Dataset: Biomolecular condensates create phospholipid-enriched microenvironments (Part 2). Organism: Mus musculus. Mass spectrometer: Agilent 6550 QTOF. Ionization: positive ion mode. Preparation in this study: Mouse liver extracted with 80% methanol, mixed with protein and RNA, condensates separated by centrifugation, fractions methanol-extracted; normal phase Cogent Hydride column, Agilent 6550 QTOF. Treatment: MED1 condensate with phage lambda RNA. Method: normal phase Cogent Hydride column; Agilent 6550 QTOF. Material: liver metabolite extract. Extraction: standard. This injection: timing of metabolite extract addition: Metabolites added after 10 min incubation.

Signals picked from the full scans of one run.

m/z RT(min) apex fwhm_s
326.2 0.97 1.1e4 42
401.3 0.97 9.1e3 14
226.2 0.97 8.9e3 26
254.2 0.97 8.4e3 20
167.1 0.99 3.2e4 31
518.3 0.99 2.9e4 7
416.2 0.99 2.9e4 41
251.2 0.99 2.5e4 13
570.5 0.99 2.4e4 29
377.2 0.99 2.4e4 7
295.2 0.99 2.4e4 42
414.4 0.99 2.3e4 5
431.2 0.99 2.0e4 4
525.3 0.99 1.9e4 5
361.3 0.99 1.6e4 27
354.3 0.99 1.1e4 40
330.2 0.99 1.1e4 40
614.5 1.01 1.7e4 36
111.1 1.01 1.6e4 43
379.2 1.01 1.4e4 22
644.5 1.02 2.2e4 4
376.3 1.02 1.4e4 31
387.3 1.02 9.1e3 14
193.2 1.02 8.6e3 37
298.3 1.04 2.3e4 15
357.3 1.04 2.1e4 42
166.1 1.04 1.3e4 42
201.2 1.04 1.1e4 26
221.1 1.04 1.1e4 36
226.2 1.04 8.9e3 27
270.2 1.06 2.6e4 16
351.2 1.06 2.5e4 42
610.1 1.06 1.5e4 11
930.2 1.06 1.2e4 10
110.1 1.06 1.1e4 12
954.1 1.06 1.1e4 7
109.1 1.07 2.8e4 43
430.4 1.07 2.3e4 43
901.2 1.07 2.1e4 13
433.2 1.07 1.6e4 40
215.2 1.07 1.6e4 43
169.1 1.07 1.4e4 42
515.3 1.07 1.4e4 5
100.1 1.07 1.3e4 43
359.3 1.07 1.0e4 8
662.1 1.07 1.0e4 12
212.1 1.07 9.1e3 8
444.4 1.09 1.8e4 26
302.2 1.09 1.7e4 40
207.1 1.09 1.3e4 20
404.3 1.09 1.3e4 40
650.1 1.09 1.1e4 15
303.2 1.09 9.0e3 7
386.3 1.11 3.4e4 23
531.3 1.11 3.2e4 8
253.2 1.11 3.0e4 42
298.3 1.11 2.2e4 12
165.1 1.11 1.4e4 39
496.4 1.11 1.3e4 35
812.3 1.11 1.1e4 4
208.1 1.11 9.7e3 46
249.2 1.11 9.7e3 12
101.1 1.11 9.2e3 15
288.2 1.12 3.5e4 40
258.2 1.12 3.4e4 41
274.2 1.12 3.1e4 41
385.3 1.12 2.9e4 9
111.0 1.12 2.8e4 41
137.1 1.12 2.2e4 19
256.2 1.12 2.1e4 14
412.4 1.12 1.9e4 43
121.1 1.12 1.8e4 41
244.2 1.12 1.6e4 42
312.3 1.12 1.5e4 42
320.2 1.12 1.5e4 40
348.2 1.12 1.5e4 10
147.1 1.12 1.1e4 41
359.3 1.12 1.1e4 4
247.2 1.12 9.8e3 26
261.2 1.12 8.8e3 11
225.1 1.14 3.5e4 42
259.2 1.14 3.4e4 41
318.2 1.14 3.3e4 40
237.2 1.14 2.9e4 42
267.2 1.14 2.8e4 42
227.1 1.14 2.6e4 41
397.3 1.14 2.6e4 43
139.1 1.14 1.8e4 41
284.2 1.14 1.8e4 43
482.4 1.14 1.7e4 23
151.1 1.14 1.6e4 20
390.3 1.14 1.3e4 41
482.5 1.14 1.2e4 12
375.3 1.14 1.1e4 19
240.2 1.14 9.8e3 45
114.1 1.14 9.3e3 14
182.1 1.14 8.9e3 7
301.2 1.16 3.3e4 42
239.2 1.16 3.1e4 40
383.3 1.16 2.9e4 43
411.4 1.16 2.6e4 41
265.2 1.16 2.2e4 35
428.4 1.16 2.0e4 15
312.3 1.16 1.7e4 42
356.3 1.16 1.6e4 43
362.3 1.16 1.6e4 17
311.2 1.16 1.4e4 43
440.4 1.16 1.3e4 27
214.2 1.16 1.3e4 43
347.3 1.16 1.1e4 24
155.1 1.16 1.1e4 41
153.1 1.16 1.0e4 13
510.5 1.16 9.2e3 20
102.1 1.16 9.2e3 8
418.3 1.16 8.8e3 12
426.4 1.16 8.7e3 6
329.2 1.17 2.4e4 42
165.1 1.17 1.7e4 43
453.4 1.17 1.6e4 33
309.2 1.17 1.6e4 41
274.2 1.17 1.5e4 40
135.1 1.17 1.1e4 11
272.2 1.17 1.1e4 43
400.4 1.17 9.4e3 23
302.2 1.19 3.5e4 38
370.3 1.19 3.4e4 42
244.2 1.19 3.4e4 40
216.2 1.19 2.9e4 40
197.2 1.19 2.6e4 42
213.1 1.19 2.3e4 41
413.4 1.19 2.1e4 15
325.2 1.19 2.1e4 42
439.4 1.19 2.0e4 42
279.2 1.19 1.9e4 16
311.2 1.19 1.8e4 41
119.1 1.19 1.8e4 41
139.1 1.19 1.7e4 38
326.3 1.19 1.5e4 43
441.4 1.19 1.5e4 28
383.0 1.19 1.3e4 13
454.4 1.19 1.3e4 5
481.5 1.19 1.2e4 12
277.2 1.19 1.2e4 39
149.1 1.19 1.2e4 38
115.1 1.19 1.2e4 41
127.1 1.19 1.1e4 40
188.1 1.19 1.1e4 41
537.5 1.19 8.3e3 10
273.2 1.21 3.5e4 32
367.3 1.21 3.4e4 43
167.1 1.21 3.4e4 12
215.1 1.21 3.3e4 41
397.4 1.21 3.0e4 42
273.2 1.21 3.0e4 36
353.3 1.21 3.0e4 11
185.1 1.21 2.9e4 41
97.1 1.21 2.9e4 41
199.1 1.21 2.6e4 41
169.1 1.21 2.6e4 41
259.2 1.21 2.6e4 43
414.4 1.21 2.6e4 14
153.1 1.21 2.5e4 41
267.2 1.21 2.5e4 42
332.1 1.21 2.4e4 16
398.4 1.21 2.4e4 42
281.2 1.21 2.3e4 43
304.2 1.21 2.3e4 39
381.4 1.21 2.0e4 8
241.1 1.21 2.0e4 41
193.1 1.21 1.9e4 41
426.4 1.21 1.9e4 28
337.3 1.21 1.9e4 41
155.1 1.21 1.9e4 13
309.3 1.21 1.8e4 43
183.1 1.21 1.7e4 43
335.2 1.21 1.7e4 28
258.2 1.21 1.6e4 43
288.2 1.21 1.6e4 43
141.1 1.21 1.6e4 41
323.3 1.21 1.6e4 29
218.1 1.21 1.6e4 40
334.2 1.21 1.5e4 26
228.2 1.21 1.5e4 43
467.4 1.21 1.5e4 31
323.3 1.21 1.5e4 25
290.2 1.21 1.5e4 40
275.2 1.21 1.4e4 40
376.3 1.21 1.4e4 10
216.1 1.21 1.4e4 42
458.4 1.21 1.4e4 43
230.1 1.21 1.3e4 42
456.4 1.21 1.3e4 43
142.1 1.21 1.2e4 41
455.4 1.21 1.2e4 40
107.1 1.21 1.2e4 39
177.1 1.21 1.1e4 38
319.2 1.21 1.0e4 36
157.1 1.21 9.8e3 17
401.3 1.21 9.6e3 10
143.1 1.21 9.2e3 15
